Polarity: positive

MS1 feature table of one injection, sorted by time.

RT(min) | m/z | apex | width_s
4.41 | 623.114 | 2.4e1 | 4
4.42 | 1304.283 | 1.6e1 | 3
4.42 | 514.240 | 4.5e0 | 3
4.43 | 130.005 | 1.2e1 | 4
4.44 | 159.970 | 1.0e1 | 4
4.45 | 185.001 | 4.1e0 | 5
4.46 | 169.983 | 1.3e1 | 10
4.47 | 580.163 | 1.1e1 | 5
4.47 | 100.011 | 4.1e0 | 4
4.47 | 612.169 | 1.1e1 | 4
4.47 | 155.035 | 5.5e0 | 5
4.50 | 771.218 | 2.1e1 | 2
4.50 | 112.958 | 1.9e1 | 4
4.50 | 100.515 | 7.1e0 | 4
4.51 | 801.218 | 3.5e1 | 4
4.52 | 158.006 | 1.7e1 | 4
4.52 | 114.970 | 1.4e1 | 6
4.52 | 141.960 | 3.8e1 | 3
4.52 | 596.174 | 3.6e1 | 4
4.52 | 612.156 | 5.6e0 | 4
4.54 | 130.011 | 8.1e0 | 5
4.54 | 594.162 | 8.1e0 | 5
4.54 | 755.118 | 3.0e0 | 5
4.55 | 115.966 | 1.5e1 | 17
4.57 | 145.931 | 1.5e1 | 5
4.58 | 611.169 | 2.1e1 | 6
4.58 | 578.147 | 7.1e0 | 7
4.59 | 579.170 | 1.6e1 | 4
4.59 | 536.226 | 8.1e0 | 3
4.60 | 114.980 | 9.1e0 | 4
4.60 | 117.942 | 8.1e0 | 4
4.61 | 110.019 | 1.6e1 | 3
4.61 | 140.959 | 7.1e0 | 3
4.61 | 235.183 | 4.1e0 | 4
4.61 | 138.987 | 4.1e0 | 4
4.63 | 154.992 | 1.4e1 | 8
4.63 | 579.220 | 3.0e0 | 3
4.64 | 156.971 | 1.3e1 | 12
4.65 | 137.061 | 2.9e1 | 2
4.65 | 112.014 | 1.8e1 | 9
4.65 | 112.962 | 1.2e1 | 3
4.65 | 343.158 | 6.1e0 | 6
4.66 | 539.236 | 3.1e1 | 3
4.66 | 556.099 | 1.4e1 | 3
4.67 | 141.966 | 3.6e1 | 4
4.67 | 102.012 | 5.1e0 | 8
4.68 | 165.056 | 3.2e1 | 4
4.68 | 289.994 | 3.0e1 | 2
4.68 | 148.049 | 2.1e1 | 2
4.68 | 596.152 | 1.9e1 | 3
4.68 | 333.978 | 7.1e0 | 3
4.69 | 540.236 | 2.9e1 | 3
4.71 | 100.510 | 1.3e1 | 14
4.71 | 334.989 | 6.1e0 | 4
4.73 | 159.966 | 1.6e1 | 10
4.73 | 171.989 | 1.4e1 | 4
4.73 | 130.013 | 9.1e0 | 6
4.74 | 158.002 | 1.9e1 | 7
4.74 | 199.982 | 4.1e0 | 4
4.74 | 655.175 | 2.8e1 | 5
4.75 | 171.989 | 1.4e1 | 4
4.77 | 112.963 | 1.4e1 | 6
4.77 | 140.996 | 5.1e0 | 5
4.78 | 303.890 | 9.1e0 | 3
4.79 | 169.982 | 2.1e1 | 4
4.79 | 114.973 | 1.2e1 | 9
4.80 | 577.156 | 3.5e1 | 17
4.80 | 963.284 | 4.1e0 | 4
4.81 | 207.068 | 2.4e1 | 4
4.83 | 111.984 | 2.2e1 | 10
4.84 | 429.077 | 1.8e1 | 4
4.85 | 679.100 | 2.8e1 | 3
4.85 | 1655.341 | 2.5e1 | 2
4.85 | 900.139 | 1.5e1 | 3
4.85 | 165.057 | 1.5e1 | 5
4.85 | 830.151 | 7.1e0 | 3
4.85 | 1624.364 | 2.0e1 | 3
4.86 | 1594.326 | 2.6e1 | 3
4.86 | 763.201 | 1.5e1 | 2
4.86 | 154.998 | 9.1e0 | 4
4.87 | 744.240 | 3.8e1 | 5
4.88 | 793.194 | 3.6e1 | 5
4.88 | 413.068 | 3.2e1 | 4
4.90 | 236.934 | 9.0e0 | 4
4.90 | 100.509 | 6.1e0 | 2
4.91 | 463.119 | 1.4e1 | 4
4.91 | 241.889 | 1.0e1 | 5
4.91 | 111.522 | 5.1e0 | 4
4.92 | 641.188 | 5.1e0 | 4
4.94 | 115.969 | 1.9e1 | 4
4.94 | 159.963 | 1.6e1 | 5
4.95 | 145.935 | 1.6e1 | 7
4.95 | 126.960 | 8.2e0 | 4
4.95 | 505.032 | 5.1e0 | 4
4.95 | 219.114 | 3.2e0 | 3
4.96 | 112.017 | 2.4e1 | 46
4.96 | 581.161 | 2.4e1 | 3
4.96 | 110.017 | 1.6e1 | 6
4.97 | 117.936 | 1.0e1 | 3
4.99 | 111.514 | 3.6e0 | 5
